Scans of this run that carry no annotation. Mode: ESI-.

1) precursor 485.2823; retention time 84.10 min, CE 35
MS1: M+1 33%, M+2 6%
280.1205 43
413.3359 6
421.3812 40
422.4832 12
427.2538 7
428.2911 25
429.2533 35
430.3424 5
455.2604 5
469.2643 100
470.3485 61
471.3630 8

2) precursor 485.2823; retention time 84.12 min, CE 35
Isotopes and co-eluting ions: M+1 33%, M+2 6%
280.2392 39
281.2634 23
414.3392 7
421.4971 21
422.4449 39
423.4835 5
429.3312 30
430.3037 28
431.3026 5
456.3358 5
469.4464 22
470.3632 100
471.3534 41
472.3982 6

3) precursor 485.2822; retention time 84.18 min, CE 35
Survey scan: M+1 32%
280.2065 46
281.2766 5
386.2545 5
413.3148 7
421.4473 46
422.4034 9
427.2968 7
428.3094 25
429.2390 38
430.3368 6
455.3213 8
467.4616 4
469.3030 100
470.3028 61
471.2362 8

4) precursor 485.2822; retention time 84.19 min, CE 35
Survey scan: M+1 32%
280.1653 31
281.1872 24
414.3144 7
421.4710 10
422.4300 40
423.5205 6
428.2573 10
429.2571 24
430.3562 31
456.3569 5
469.3907 24
470.3452 100
471.3191 49
472.3029 6

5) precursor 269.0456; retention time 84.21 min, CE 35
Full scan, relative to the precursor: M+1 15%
149.0623 20
151.0044 13
181.1324 8
182.9452 10
197.1503 8
201.0466 19
209.2685 6
224.0454 11
225.0648 100
227.1453 21
251.2265 21

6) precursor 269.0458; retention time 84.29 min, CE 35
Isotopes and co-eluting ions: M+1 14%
117.0757 4
149.0320 28
150.9232 16
158.9721 5
181.1485 9
182.9788 14
197.1062 8
200.9918 15
209.2017 7
222.9598 5
225.1184 100
226.1190 6
227.1054 24
251.1211 19

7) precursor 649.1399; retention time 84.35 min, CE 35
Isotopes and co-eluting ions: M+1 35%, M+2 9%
605.1348 100
631.9644 7

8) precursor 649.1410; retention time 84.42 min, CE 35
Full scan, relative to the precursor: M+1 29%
604.0251 4
605.1997 100
630.9825 5
631.6704 8

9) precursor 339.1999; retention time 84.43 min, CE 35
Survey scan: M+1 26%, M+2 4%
169.9636 8
183.0203 100
184.0544 10
196.8162 5
295.1930 6
297.2193 10
321.3797 15

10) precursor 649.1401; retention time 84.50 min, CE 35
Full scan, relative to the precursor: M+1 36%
605.2021 100

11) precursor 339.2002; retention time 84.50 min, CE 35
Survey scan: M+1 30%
170.0937 9
182.9660 100
184.0360 11
196.9913 4
226.1198 5
275.3439 6
295.2499 10
297.3406 21
321.2380 14

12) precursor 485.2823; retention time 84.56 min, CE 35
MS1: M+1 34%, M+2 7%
280.1454 49
281.1752 5
386.3093 5
413.2859 7
421.4225 44
422.4788 12
427.3120 6
428.3119 25
429.2613 35
430.3214 6
455.4215 7
469.3166 100
470.3669 61
471.4298 8

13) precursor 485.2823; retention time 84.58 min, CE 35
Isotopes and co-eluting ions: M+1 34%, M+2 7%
280.1913 22
281.2144 23
422.2227 46
423.3631 10
428.1830 13
429.2601 28
430.3383 28
456.3475 9
469.4796 17
470.3398 100
471.2495 44

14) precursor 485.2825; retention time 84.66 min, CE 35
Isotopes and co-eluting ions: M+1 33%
280.1896 45
281.2676 5
413.2257 6
421.4003 48
422.3073 10
427.4175 8
428.3894 27
429.3371 34
430.3665 8
455.3301 6
467.3524 4
469.3238 100
470.3530 68
471.3388 9

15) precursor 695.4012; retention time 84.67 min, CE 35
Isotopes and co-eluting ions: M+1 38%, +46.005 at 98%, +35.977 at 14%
209.1900 6
227.1709 5
247.2429 4
279.3439 5
413.4512 6
415.3831 7
441.3917 44
445.2113 14
463.3043 36
501.2498 43
537.0806 6
599.4254 4
631.0418 100
651.4586 7
675.0961 5
676.7304 14
677.4465 75

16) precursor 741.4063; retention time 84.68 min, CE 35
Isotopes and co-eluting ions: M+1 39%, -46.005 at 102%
239.0613 19
278.0812 17
396.8157 33
469.1686 61
495.0071 26
497.0755 23
581.4105 35
588.3924 43
605.1920 17
615.5046 30
630.8465 46
635.1120 24
637.3731 32
657.1078 94
667.7205 35
673.5234 29
674.3248 28
677.1850 96
678.8110 51
679.5678 44
682.8100 17
685.2010 49
693.0568 21
695.1877 95
697.1734 80
698.7439 17
705.4359 100
720.3654 16

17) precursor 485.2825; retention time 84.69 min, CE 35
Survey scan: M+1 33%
280.1085 27
281.2066 27
414.3768 4
421.3576 6
422.4344 45
423.3698 4
428.2803 11
429.3173 21
430.3873 31
470.2128 100
471.2997 51
472.2970 5

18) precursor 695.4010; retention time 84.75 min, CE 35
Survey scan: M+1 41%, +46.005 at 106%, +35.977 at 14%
209.1686 14
227.2356 7
249.1966 28
253.0330 10
279.1779 9
397.3847 6
415.4433 10
441.3729 50
445.3105 17
459.4463 10
461.5077 5
462.5110 6
463.3512 15
485.1743 6
501.2853 17
537.4178 7
591.2978 5
595.6483 4
631.0199 100
634.9105 4
650.5839 7
651.3510 10
653.0930 4
676.6675 17
677.3681 65

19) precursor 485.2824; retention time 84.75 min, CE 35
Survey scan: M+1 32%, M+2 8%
280.1912 46
281.1582 5
413.3158 8
421.4102 41
422.4265 10
427.2495 7
428.3582 23
429.3183 32
430.3614 7
455.2945 5
467.4115 4
469.2945 100
470.3541 64
471.4272 9

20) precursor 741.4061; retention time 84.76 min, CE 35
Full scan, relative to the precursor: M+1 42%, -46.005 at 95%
246.1298 19
255.2937 33
261.1943 22
343.0295 18
344.0015 11
412.3299 100
455.4584 11
505.5950 13
524.4990 22
557.3301 11
557.9818 10
569.1346 14
572.2460 21
577.2498 36
607.9832 10
637.0969 11
641.2643 14
647.4033 45
657.3679 42
658.3378 10
662.1942 10
669.9607 45
695.9639 46
698.5169 45
715.4863 13
721.9875 80
723.9397 81
724.7441 43

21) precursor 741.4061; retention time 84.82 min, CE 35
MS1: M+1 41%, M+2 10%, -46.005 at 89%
279.1149 22
306.2350 20
395.7849 21
439.2570 12
461.3757 8
481.0663 9
488.4289 11
515.3075 13
550.7257 12
569.2113 23
606.8686 7
627.1835 14
631.1890 29
651.8271 10
653.6082 15
655.3208 15
658.6013 10
667.1694 11
680.3668 8
681.2973 46
695.1844 100
697.3072 17
706.3893 18
720.9535 29
722.9529 16
723.5676 20
724.2764 11
731.1588 8

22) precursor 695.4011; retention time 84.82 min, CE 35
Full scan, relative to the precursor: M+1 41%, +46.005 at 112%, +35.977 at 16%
209.0923 14
227.0832 7
245.2151 4
249.2330 23
391.4466 5
397.2906 4
413.2681 6
415.3664 12
441.4626 45
445.0854 8
448.9927 4
459.3633 6
463.2766 17
501.1941 16
630.9509 100
651.1487 16
674.9561 5
676.9363 31
677.5741 51

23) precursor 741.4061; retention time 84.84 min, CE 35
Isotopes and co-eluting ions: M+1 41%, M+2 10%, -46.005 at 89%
312.1129 6
339.3198 6
343.2681 10
374.0959 4
392.0875 16
412.2557 100
430.2301 4
431.0713 5
462.2963 15
480.4127 14
481.0897 12
528.7053 15
614.7310 13
626.4572 21
637.3782 11
650.1328 27
653.2985 10
681.9005 12
696.1562 48
698.0265 14
710.4488 24
712.3540 21
720.0652 16
723.9736 20
724.5990 8
727.4683 11

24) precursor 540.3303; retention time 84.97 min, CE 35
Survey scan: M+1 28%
480.2466 100

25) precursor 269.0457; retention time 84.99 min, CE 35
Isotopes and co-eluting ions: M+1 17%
149.0587 28
151.0323 18
159.1388 7
181.0320 17
183.0603 17
197.1196 12
201.0389 34
209.1701 8
213.2236 4
225.0285 100
226.0556 15
227.1614 26
241.0752 10
249.1217 4
251.0694 20

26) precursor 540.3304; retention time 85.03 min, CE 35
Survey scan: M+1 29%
480.2703 100

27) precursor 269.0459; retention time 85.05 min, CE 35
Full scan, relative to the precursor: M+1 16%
148.9819 24
150.9659 13
159.0101 4
181.0625 6
183.1117 6
184.8341 6
197.1098 5
200.9248 19
225.0488 100
226.0663 5
227.0025 19
241.1981 5
251.1762 13

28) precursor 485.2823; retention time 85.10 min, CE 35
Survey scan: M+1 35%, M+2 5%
280.2011 45
281.1778 6
386.1258 5
413.3264 9
421.3693 44
422.3655 10
427.3526 5
428.3394 29
429.3123 34
430.3358 5
455.3205 5
467.3910 6
469.2857 100
470.3627 62
471.4214 9

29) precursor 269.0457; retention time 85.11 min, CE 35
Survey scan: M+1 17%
148.9842 23
151.0625 20
181.1622 13
183.1679 9
197.1129 8
201.0980 23
225.1378 100
226.1405 6
227.0455 20
251.1776 27

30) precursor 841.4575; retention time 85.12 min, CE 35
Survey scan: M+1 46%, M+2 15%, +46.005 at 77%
249.1889 13
361.3024 8
379.1998 31
397.1446 53
415.1760 12
545.5288 5
591.2950 100
609.2334 29
628.9991 17
647.1413 32
730.9341 5
749.5587 5
763.0076 5
781.3737 5
797.3464 15
804.0031 4
807.5634 4
820.5753 5

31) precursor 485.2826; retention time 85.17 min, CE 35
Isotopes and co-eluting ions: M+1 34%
280.1625 44
281.1618 7
413.2642 8
421.4190 43
422.4553 10
427.3175 9
428.3563 23
429.2965 29
430.2793 8
455.2756 7
467.3485 5
469.3078 100
470.3472 65
471.4005 9

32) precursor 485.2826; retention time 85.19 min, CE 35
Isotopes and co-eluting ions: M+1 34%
280.2399 30
281.2070 30
387.0497 7
414.3864 5
421.3064 10
422.4261 44
423.4432 5
427.7727 9
428.5182 13
429.2526 31
430.3642 30
431.3824 8
442.2246 5
456.3822 8
468.4546 7
469.3436 22
470.3445 100
471.4389 68

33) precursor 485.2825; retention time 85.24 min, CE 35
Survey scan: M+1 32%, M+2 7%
280.1363 47
281.2283 5
413.2973 6
421.3726 40
422.4668 9
427.4528 8
428.2592 22
429.2504 32
430.4048 5
455.3861 8
469.3533 100
470.2904 60
471.3249 7

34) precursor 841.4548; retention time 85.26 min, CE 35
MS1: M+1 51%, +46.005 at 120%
249.1109 9
252.9086 4
277.2271 4
343.1693 5
361.2448 7
379.2348 60
397.2794 57
415.2224 18
537.4800 5
563.3196 7
591.3282 100
609.1899 38
629.2104 23
647.1760 30
731.1609 5
779.6611 4
797.2033 13
805.4249 7
823.5079 5
826.4239 5

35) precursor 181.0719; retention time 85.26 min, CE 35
59.0496 5
70.9659 6
85.0411 4
89.0429 29
100.9333 44
112.9762 10
118.9585 34
130.9997 16
143.0032 9
148.9472 9
161.0090 9
163.0737 100

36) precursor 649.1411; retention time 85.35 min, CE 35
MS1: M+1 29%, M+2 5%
605.2380 100
631.2872 4

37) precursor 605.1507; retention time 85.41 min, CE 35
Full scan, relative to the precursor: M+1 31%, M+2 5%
269.1169 100
443.0825 4
473.1576 35
545.1615 29
563.1099 69

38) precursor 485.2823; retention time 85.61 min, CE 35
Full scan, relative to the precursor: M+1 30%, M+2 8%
280.1536 42
281.1616 5
413.2342 7
421.3970 36
422.3495 14
427.2687 9
428.3487 22
429.3042 23
430.3522 4
455.3685 5
466.8942 5
469.3891 100
470.3522 51
471.3282 10

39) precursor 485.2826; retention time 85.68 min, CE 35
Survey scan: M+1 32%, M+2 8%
280.1279 51
281.2164 10
413.2953 9
421.3567 48
422.4403 10
427.3799 10
428.2906 26
429.2578 33
430.3930 6
441.2243 4
455.4464 6
467.3260 7
469.3129 100
470.2911 64
471.4636 10

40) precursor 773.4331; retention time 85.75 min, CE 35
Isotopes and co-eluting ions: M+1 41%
293.0971 26
329.3026 25
384.1121 42
456.4734 17
463.5298 23
505.1389 23
521.4486 44
537.2924 88
563.0967 44
587.2482 18
629.1418 23
634.9871 18
637.7891 20
645.6401 36
649.3560 51
677.2632 28
685.8720 28
687.3273 20
688.3716 22
695.2201 92
699.0598 43
710.2321 19
713.8024 24
727.3493 58
728.9968 100
729.6029 24
734.6577 16
737.3772 16

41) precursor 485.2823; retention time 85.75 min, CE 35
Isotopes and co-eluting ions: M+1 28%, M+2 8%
280.1814 61
281.3110 8
372.3025 4
413.2922 9
421.3961 64
427.2023 6
428.2889 30
429.2404 39
430.2850 5
455.3179 9
467.3348 11
469.3151 100
470.3615 75
471.2706 6

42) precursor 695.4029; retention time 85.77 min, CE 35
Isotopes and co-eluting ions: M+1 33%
209.1410 5
279.2984 8
439.2385 5
441.2703 22
461.1588 12
462.3121 20
463.2042 18
537.3220 9
630.9814 100
650.8053 6
651.4180 11
677.3158 37

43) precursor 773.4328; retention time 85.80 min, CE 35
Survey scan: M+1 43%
275.3109 29
377.1717 27
413.3972 29
462.9763 22
481.3019 11
498.2141 18
504.1265 14
537.5197 55
563.3408 14
591.4382 15
643.2130 11
649.1924 22
672.9847 14
681.3605 37
684.9150 18
688.9214 31
695.0062 36
697.3941 40
701.4775 29
710.0897 11
715.1036 20
719.1505 35
727.0733 93
728.9300 100
736.9724 10
755.6204 86
758.6502 22
773.4314 10

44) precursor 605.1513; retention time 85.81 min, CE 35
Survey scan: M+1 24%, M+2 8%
269.0849 100
311.2103 5
443.0866 10
455.2109 5
473.1832 34
545.1890 37
563.2355 73

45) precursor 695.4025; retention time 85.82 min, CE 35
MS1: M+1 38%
249.1159 7
279.0832 5
415.3109 9
441.2707 14
444.3690 4
461.4506 9
462.3654 13
463.3178 20
537.3984 8
631.0586 100
651.0952 11
677.3511 28

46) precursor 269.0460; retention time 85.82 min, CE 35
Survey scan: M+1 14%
107.1337 4
149.0475 37
150.9525 15
159.0641 7
181.1215 12
183.0592 12
197.0901 16
201.0619 17
207.1848 5
209.1208 5
225.1657 100
226.2350 8
227.0480 22
241.1360 13
251.1055 19

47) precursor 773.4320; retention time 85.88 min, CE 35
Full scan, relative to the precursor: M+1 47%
267.0913 24
268.3181 32
383.0370 100
399.1667 19
443.3899 28
504.1906 16
507.3468 27
519.4348 16
528.9227 24
535.2402 67
537.1413 42
570.2883 20
575.4356 17
595.4512 41
641.3349 27
673.0645 29
677.1561 78
685.8293 34
688.9609 35
695.0607 87
699.7789 56
719.5582 48
727.0789 40
729.0617 71
729.8196 23
743.2099 51
752.7375 20
755.6036 29

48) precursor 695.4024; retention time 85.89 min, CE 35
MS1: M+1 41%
209.2217 9
249.2792 13
253.1553 4
415.3904 11
431.3730 5
439.2529 5
441.2958 21
459.5311 5
461.1342 9
462.2512 17
463.3658 12
537.3494 6
631.0474 100
651.1860 16
674.8494 4
677.3553 30

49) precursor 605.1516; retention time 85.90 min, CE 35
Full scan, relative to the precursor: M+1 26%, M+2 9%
269.1739 100
443.2633 5
473.1241 33
545.1390 36
563.2480 64

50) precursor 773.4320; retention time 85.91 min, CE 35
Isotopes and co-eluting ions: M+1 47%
423.2463 6
444.1174 49
445.2673 6
448.9855 6
467.4759 11
478.4570 16
498.4861 12
505.1265 6
520.9866 7
557.5752 11
564.2720 10
573.7495 6
586.5761 10
606.5264 6
632.2830 7
652.5081 9
672.0929 25
678.3004 10
683.9777 10
688.2292 6
694.3305 11
696.2918 8
710.4850 17
713.1205 14
728.3583 100
730.0928 60
754.4862 11
755.2320 20

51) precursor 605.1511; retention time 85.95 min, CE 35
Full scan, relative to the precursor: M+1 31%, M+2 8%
269.0853 100
311.1342 4
443.1472 6
473.2323 34
545.2218 26
563.1914 62

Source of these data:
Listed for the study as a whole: Petroselinum crispum, blank sample
Mass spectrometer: LTQ-FT (Thermo Fisher Scientific)
Sample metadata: treatment: greenhouse grown; cultivar: Paramount; tissue: shoot; organism: Petroselinum crispum
Study: LC-MS analysis of parsley
